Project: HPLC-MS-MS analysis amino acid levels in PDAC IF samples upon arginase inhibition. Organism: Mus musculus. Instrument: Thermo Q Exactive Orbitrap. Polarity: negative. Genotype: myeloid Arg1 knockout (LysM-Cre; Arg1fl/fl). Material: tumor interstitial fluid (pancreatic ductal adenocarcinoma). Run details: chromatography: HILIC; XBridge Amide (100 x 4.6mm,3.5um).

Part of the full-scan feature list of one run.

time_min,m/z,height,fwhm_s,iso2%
5.55,389.192,2.9e5,7,-
5.55,353.234,2.6e5,7,-
5.55,175.025,2.5e5,7,-
5.55,252.161,2.4e5,6,-
5.55,173.118,2.2e5,8,-
5.55,321.083,2.2e5,6,-
5.55,205.035,2.0e5,11,-
5.55,375.130,1.8e5,6,-
5.55,183.103,1.6e5,8,-
5.55,209.118,1.5e5,7,-
5.55,283.192,1.5e5,7,-
5.55,135.076,1.4e5,7,-
5.55,335.223,1.4e5,8,-
5.55,250.145,1.4e5,6,-
5.55,329.234,1.4e5,6,-
5.55,315.197,1.4e5,6,-
5.55,209.095,1.2e5,6,-
5.55,458.350,1.2e5,6,-
5.55,240.161,1.2e5,6,-
5.55,156.046,1.2e5,6,-
5.55,201.150,1.0e5,7,-
5.55,233.118,1.0e5,6,-
5.55,250.166,9.9e4,7,-
5.55,101.033,9.5e4,6,-
5.55,171.078,9.0e4,5,-
5.55,281.176,8.4e4,6,-
5.55,174.056,8.2e4,8,-
5.55,207.103,8.1e4,6,-
5.55,228.161,8.1e4,7,-
5.55,249.077,8.0e4,6,-
5.55,389.270,7.8e4,6,-
5.55,199.134,7.7e4,11,-
5.55,287.223,7.7e4,7,-
5.55,224.129,6.9e4,6,-
5.55,251.129,6.8e4,6,-
5.55,197.118,6.7e4,10,-
5.55,245.067,6.4e4,6,-
5.55,95.025,6.3e4,19,-
5.55,339.255,6.1e4,6,-
5.55,363.254,6.0e4,6,-
5.55,483.152,5.8e4,6,-
5.55,127.077,5.6e4,16,-
5.55,449.196,5.4e4,6,-
5.55,367.213,5.4e4,6,-
5.55,391.213,5.2e4,6,-
5.55,362.968,4.7e4,7,-
5.55,239.129,4.5e4,14,-
5.55,87.020,4.5e4,7,-
5.55,153.056,4.4e4,17,-
5.55,139.077,4.0e4,8,-
5.55,201.113,3.9e4,12,-
5.57,114.020,3.1e5,11,-
5.57,227.129,3.1e5,8,-
5.57,101.061,2.5e5,16,-
5.57,164.035,1.7e5,10,-
5.57,255.160,1.1e5,7,-
5.57,487.237,1.1e5,7,-
5.57,153.019,9.3e4,11,-
5.57,349.239,7.8e4,7,-
5.57,193.108,7.4e4,6,-
5.57,186.056,6.3e4,6,-
5.57,337.239,4.9e4,10,-
5.57,173.082,3.9e4,16,-
5.60,171.103,4.2e5,13,-
5.60,355.224,3.1e5,7,-
5.60,498.290,1.5e5,13,-
5.60,222.114,1.4e5,9,-
5.60,270.171,5.5e4,6,-
5.60,135.006,4.7e4,7,-
5.60,321.138,3.1e4,14,-
5.62,260.060,1.4e5,10,-
5.62,225.161,1.4e5,11,-
5.62,264.067,8.4e4,17,-
5.62,327.040,6.7e4,9,-
5.62,124.002,6.3e4,48,-
5.62,430.318,5.3e4,6,-
5.62,152.012,5.0e4,7,-
5.62,271.166,4.9e4,10,-
5.62,367.038,4.4e4,6,-
5.62,115.035,4.0e4,10,-
5.62,156.984,3.7e4,20,-
5.62,361.205,3.1e4,7,-
5.62,80.965,3.1e4,6,-
5.62,117.056,2.6e4,13,-
5.65,115.076,6.9e5,9,-
5.65,116.973,6.2e5,39,-
5.65,117.071,6.1e5,9,-
5.65,359.190,4.5e5,10,-
5.65,361.180,2.3e5,6,-
5.65,267.028,1.7e5,18,-
5.65,92.928,1.5e5,20,-
5.65,257.176,1.4e5,23,-
5.65,79.958,1.3e5,9,-
5.65,167.878,1.2e5,64,-
5.65,288.157,8.9e4,7,-
5.65,169.878,8.8e4,58,-
5.65,136.012,8.6e4,9,-
5.65,141.011,7.8e4,32,-
5.65,331.192,7.7e4,13,-
5.65,141.011,7.6e4,19,-
5.65,269.025,6.0e4,20,-
5.65,391.978,5.9e4,35,-
5.65,393.278,5.6e4,21,-
5.65,135.988,5.5e4,9,-
5.65,393.229,4.2e4,14,-
5.65,154.037,3.7e4,6,-
5.65,147.012,3.3e4,6,-
5.65,171.874,3.3e4,33,-
5.65,415.307,3.2e4,13,-
5.65,105.960,2.9e4,39,-
5.65,329.176,2.9e4,9,-
5.67,121.041,4.7e5,13,-
5.67,341.208,2.9e5,11,-
5.67,464.315,1.6e5,11,-
5.67,164.986,1.4e5,10,-
5.67,181.062,1.0e5,13,-
5.67,94.925,1.0e5,23,-
5.67,208.978,7.6e4,28,-
5.67,135.008,6.9e4,6,-
5.67,365.247,4.8e4,11,-
5.67,140.972,2.8e4,43,-
5.67,179.072,2.4e4,14,-
5.69,91.030,2.3e5,163,-
5.69,115.036,8.3e4,7,-
5.69,181.995,3.5e4,8,-
5.72,183.066,1.6e5,16,-
5.72,401.302,4.9e4,8,-
5.72,242.098,3.5e4,8,-
5.72,94.995,3.1e4,7,-
5.72,245.118,3.1e4,7,-
5.72,232.925,2.6e4,27,-
5.72,434.077,2.4e4,19,-
5.72,311.975,2.4e4,30,-
5.74,474.265,1.3e5,13,-
5.74,240.101,1.1e5,11,-
5.74,204.124,8.0e4,13,-
5.74,307.067,6.9e4,22,-
5.74,172.999,4.2e4,19,-
5.74,132.954,3.2e4,30,-
5.74,321.101,3.2e4,17,-
5.74,280.150,3.2e4,14,-
5.74,237.098,3.1e4,11,-
5.74,116.051,3.1e4,6,-
5.74,357.174,2.9e4,8,-
5.74,113.055,2.7e4,36,-
5.76,462.299,1.5e5,13,-
5.76,313.238,1.3e5,16,-
5.76,197.043,1.2e5,19,-
5.76,451.307,1.2e5,29,-
5.76,213.017,1.2e5,22,-
5.76,454.293,1.2e5,14,-
5.76,278.153,1.0e5,14,-
5.76,401.241,9.0e4,16,-
5.76,87.045,5.6e4,33,-
5.76,323.077,5.4e4,16,-
5.76,253.075,3.6e4,13,-
5.76,188.973,3.3e4,14,-
5.76,71.050,3.0e4,13,-
5.76,130.066,2.9e4,12,-
5.76,358.224,2.8e4,7,-
5.76,375.185,2.5e4,14,-
5.79,391.286,1.6e5,19,-
5.79,175.098,5.5e4,25,-
5.79,120.057,2.7e4,19,-
5.81,160.040,9.9e4,19,-
5.81,115.007,3.5e4,13,-
5.81,125.031,3.4e4,7,-
5.81,247.134,2.2e4,10,-
5.84,145.087,1.3e5,28,-
5.84,149.001,5.7e4,16,-
5.84,416.193,5.0e4,17,-
5.84,217.048,4.0e4,17,-
5.84,117.997,3.8e4,16,-
5.84,135.051,3.3e4,15,-
5.84,135.050,2.8e4,13,-
5.86,398.266,1.4e5,16,-
5.86,207.039,3.0e4,15,-
5.86,118.041,2.7e4,36,-
5.86,119.025,2.6e4,35,-
5.89,309.062,1.5e5,16,-
5.89,356.104,1.0e5,16,-
5.89,332.059,9.6e4,14,-
5.89,109.041,6.9e4,27,-
5.89,286.049,4.9e4,17,-
5.89,441.242,4.6e4,13,-
5.89,460.284,4.5e4,9,-
5.89,126.033,4.3e4,12,-
5.89,334.056,3.5e4,13,-
5.89,156.985,3.5e4,12,-
5.89,319.104,2.7e4,20,-
5.89,127.051,2.6e4,38,-
5.89,335.090,2.5e4,17,-
5.89,341.245,2.0e4,9,-
5.91,436.284,4.8e5,12,-
5.91,465.286,4.4e5,13,-
5.91,136.991,2.4e5,23,-
5.91,210.932,5.9e4,36,-
5.91,362.089,4.8e4,13,-
5.91,296.065,3.7e4,12,-
5.91,296.082,3.7e4,12,-
